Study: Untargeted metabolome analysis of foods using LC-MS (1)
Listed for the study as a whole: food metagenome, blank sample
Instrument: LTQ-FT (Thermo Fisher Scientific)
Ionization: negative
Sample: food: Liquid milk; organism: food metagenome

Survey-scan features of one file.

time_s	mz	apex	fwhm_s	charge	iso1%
6116	795.469	4.1e3	105	-	-
6116	430.244	3.5e3	24	-	-
6116	788.429	2.5e3	79	-	-
6116	789.434	2.3e3	63	-	-
6116	1081.746	2.0e3	38	-	-
6116	496.345	1.8e3	43	-	-
6122	425.236	6.3e3	79	1	22
6122	690.477	5.2e3	19	-	-
6122	613.760	5.0e3	27	-	-
6122	1090.223	4.3e3	107	-	-
6122	789.111	3.6e3	38	-	-
6122	574.322	3.3e3	84	-	-
6122	552.386	3.2e3	33	-	-
6122	473.249	3.0e3	166	-	-
6122	1380.900	2.6e3	35	-	-
6122	613.748	2.3e3	14	-	-
6122	690.458	2.1e3	19	-	-
6122	1104.742	1.9e3	14	-	-
6124	446.238	5.0e3	43	1	16
6124	719.432	2.0e3	179	-	-
6127	1093.219	2.9e3	77	1	47
6130	430.244	2.8e3	24	-	-
6135	1091.221	5.2e3	104	1	82
6135	520.334	2.4e3	38	-	-
6135	394.575	2.3e3	35	-	-
6135	424.925	2.3e3	22	-	-
6135	1080.746	2.2e3	176	-	-
6135	389.270	1.9e3	153	-	-
6138	613.778	4.8e3	24	-	-
6141	454.270	1.2e4	46	-	-
6141	513.233	5.5e3	135	-	-
6141	339.234	5.4e3	77	-	-
6141	733.538	2.7e3	36	1	45
6141	613.749	2.5e3	22	-	-
6141	496.345	2.4e3	66	-	-
6141	765.508	1.9e3	19	-	-
6141	733.521	1.8e3	22	-	-
6143	343.265	6.1e3	162	1	25
6143	690.501	5.1e3	13	-	-
6143	1089.222	4.7e3	109	-	-
